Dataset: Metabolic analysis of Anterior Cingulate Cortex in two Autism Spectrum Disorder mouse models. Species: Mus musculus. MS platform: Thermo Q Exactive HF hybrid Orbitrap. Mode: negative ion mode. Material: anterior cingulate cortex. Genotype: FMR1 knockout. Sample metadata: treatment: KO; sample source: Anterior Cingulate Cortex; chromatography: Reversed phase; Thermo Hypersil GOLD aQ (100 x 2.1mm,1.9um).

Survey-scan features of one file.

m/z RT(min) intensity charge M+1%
437.269 15.31 9.9e5 1 25
508.342 15.31 6.2e5 1 31
598.375 15.31 5.5e5 1 32
744.557 15.31 4.8e5 1 49
161.936 15.31 4.6e5 - -
804.578 15.31 4.3e5 1 51
568.363 15.31 2.7e5 - -
630.379 15.31 1.9e5 - -
654.310 15.31 1.6e5 - -
558.335 15.31 1.4e5 - -
632.394 15.31 1.4e5 - -
896.495 15.31 1.3e5 - -
535.353 15.31 1.2e5 - -
708.448 15.31 1.2e5 - -
145.595 15.31 1.2e5 - -
162.931 15.31 1.2e5 - -
463.285 15.31 1.1e5 - -
141.929 15.32 3.3e5 - -
564.332 15.32 2.1e5 - -
660.390 15.32 1.3e5 - -
297.281 15.32 1.1e5 - -
716.417 15.32 1.1e5 - -
320.061 15.32 1.1e5 - -
308.041 15.32 1.0e5 - -
797.536 15.36 4.3e5 1 59
806.629 15.36 2.8e5 1 52
368.263 15.36 1.5e5 - -
464.316 15.37 1.2e6 - -
810.532 15.37 5.5e5 1 49
115.898 15.37 2.3e5 - -
872.541 15.37 1.9e5 - -
173.955 15.37 1.3e5 - -
193.016 15.37 1.3e5 - -
383.190 15.39 1.2e6 1 26
443.249 15.39 1.2e6 - -
399.312 15.39 8.1e5 - -
265.254 15.39 7.2e5 - -
564.537 15.39 6.7e5 1 51
766.541 15.39 6.4e5 1 44
284.715 15.39 4.0e5 - -
281.825 15.39 3.4e5 - -
461.224 15.39 2.7e5 - -
455.252 15.39 2.1e5 - -
197.636 15.39 2.0e5 - -
328.237 15.39 1.6e5 - -
115.916 15.39 1.3e5 - -
713.381 15.39 1.2e5 - -
229.026 15.39 1.1e5 - -
890.467 15.40 6.3e5 1 45
459.227 15.40 5.5e5 - -
685.354 15.40 4.7e5 - -
898.511 15.40 4.2e5 1 65
636.390 15.40 3.4e5 1 37
1096.792 15.40 2.3e5 - -
281.833 15.40 2.1e5 - -
949.530 15.40 1.7e5 - -
604.363 15.40 1.5e5 - -
776.436 15.40 1.3e5 - -
197.887 15.40 1.3e5 - -
236.978 15.40 1.3e5 - -
207.032 15.40 1.3e5 - -
790.136 15.40 1.2e5 - -
268.014 15.40 1.2e5 - -
600.513 15.40 1.1e5 - -
589.519 15.42 1.1e6 1 46
619.481 15.42 9.2e5 1 46
605.429 15.42 6.1e5 - -
677.505 15.42 6.1e5 1 44
909.655 15.42 6.0e5 1 66
281.612 15.42 5.9e5 - -
284.932 15.42 5.3e5 - -
344.286 15.42 5.3e5 - -
403.306 15.42 4.3e5 - -
460.226 15.42 4.1e5 - -
571.495 15.42 3.8e5 1 54
605.465 15.42 3.5e5 - -
1097.795 15.42 2.8e5 - -
848.808 15.42 2.8e5 - -
1066.840 15.42 2.5e5 1 71
683.476 15.42 2.0e5 - -
417.281 15.42 2.0e5 - -
854.521 15.42 2.0e5 1 66
284.707 15.42 1.8e5 - -
416.285 15.42 1.8e5 - -
437.198 15.42 1.7e5 - -
622.374 15.42 1.5e5 - -
197.641 15.42 1.5e5 - -
341.224 15.42 1.5e5 - -
282.605 15.42 1.5e5 - -
530.327 15.42 1.3e5 - -
257.176 15.42 1.1e5 - -
890.577 15.42 1.1e5 - -
337.274 15.43 1.1e6 1 32
608.395 15.43 6.2e5 1 30
393.269 15.43 4.0e5 - -
394.234 15.43 2.8e5 - -
387.296 15.43 2.5e5 - -
402.309 15.43 2.4e5 - -
381.263 15.43 2.3e5 - -
684.476 15.43 2.0e5 - -
423.261 15.43 2.0e5 - -
696.489 15.43 1.7e5 1 48
451.256 15.43 1.6e5 - -
748.500 15.43 1.6e5 - -
750.545 15.43 1.5e5 - -
591.413 15.43 1.4e5 - -
266.018 15.43 1.2e5 - -
135.895 15.45 2.2e5 - -
265.126 15.45 1.2e5 - -
773.536 15.46 2.2e5 - -
854.594 15.46 1.8e5 - -
401.309 15.46 1.4e5 - -
886.548 15.48 1.3e5 1 64
443.339 15.48 1.2e5 - -
115.923 15.50 2.7e5 - -
115.926 15.50 1.1e5 - -
747.498 15.51 3.0e5 - -
858.589 15.51 1.7e5 1 43
830.520 15.51 1.2e5 - -
838.523 15.51 1.2e5 - -
427.323 15.53 4.4e5 1 36
391.284 15.53 3.0e5 1 23
763.327 15.53 2.9e5 1 60
311.297 15.53 2.2e5 1 32
320.061 15.53 1.0e5 - -
409.206 15.54 4.3e5 1 24
415.306 15.54 3.2e5 - -
363.289 15.54 2.2e5 - -
414.309 15.54 1.7e5 - -
371.298 15.54 1.4e5 - -
857.693 15.54 1.3e5 - -
804.615 15.56 2.8e5 - -
888.564 15.56 1.5e5 1 74
748.533 15.57 1.5e5 1 44
736.576 15.61 2.8e5 1 50
308.041 15.61 1.1e5 - -
387.148 15.61 1.0e5 - -
163.841 15.62 3.0e5 - -
165.838 15.62 2.8e5 - -
848.570 15.62 1.8e5 1 42
918.987 15.62 1.5e5 - -
208.922 15.62 1.3e5 - -
933.537 15.62 1.1e5 1 61
794.501 15.63 1.6e5 1 50
260.956 15.64 1.5e5 - -
724.532 15.66 1.9e5 1 53
229.943 15.66 1.6e5 - -
304.053 15.66 1.5e5 - -
199.852 15.66 1.2e5 - -
779.932 15.68 1.1e5 2 93
297.281 15.69 7.4e5 1 23
335.296 15.69 6.9e5 1 24
882.516 15.69 2.5e5 - -
686.354 15.71 2.3e5 - -
814.526 15.71 1.3e5 - -
736.532 15.71 1.3e5 - -
747.371 15.72 1.0e5 - -
866.468 15.74 2.3e5 1 63
864.544 15.75 1.7e5 1 59
191.636 15.75 1.4e5 - -
917.482 15.77 6.2e5 2 86
872.571 15.77 2.1e5 - -
826.599 15.77 1.6e5 1 58
817.645 15.77 1.1e5 - -
775.599 15.78 1.6e5 - -
267.270 15.78 1.4e5 - -
896.567 15.78 1.3e5 - -
861.546 15.80 1.5e5 1 60
401.328 15.80 1.5e5 - -
805.611 15.81 6.0e5 1 46
918.485 15.81 3.1e5 - -
688.406 15.81 2.7e5 - -
435.134 15.81 1.6e5 - -
644.504 15.83 7.0e5 1 37
715.577 15.83 2.1e5 1 45
323.296 15.83 1.6e5 - -
115.899 15.83 1.6e5 - -
830.594 15.83 1.6e5 1 63
115.945 15.83 1.5e5 - -
798.649 15.85 2.5e5 1 52
770.616 15.85 1.3e5 - -
858.668 15.85 1.2e5 1 58
765.570 15.85 1.1e5 - -
778.562 15.86 6.0e5 - -
874.582 15.86 2.0e5 1 64
1256.931 15.86 1.7e5 - -
729.471 15.86 1.2e5 - -
733.560 15.86 1.2e5 - -
647.468 15.88 8.6e5 1 36
864.507 15.88 3.6e5 1 57
198.145 15.88 2.5e5 - -
770.533 15.88 1.4e5 1 46
706.481 15.88 1.3e5 1 38
198.396 15.88 1.2e5 - -
267.014 15.88 1.1e5 - -
647.331 15.89 3.1e5 1 49
488.251 15.89 1.0e5 - -
906.572 15.91 2.1e5 - -
115.923 15.91 2.0e5 - -
792.664 15.91 1.4e5 1 43
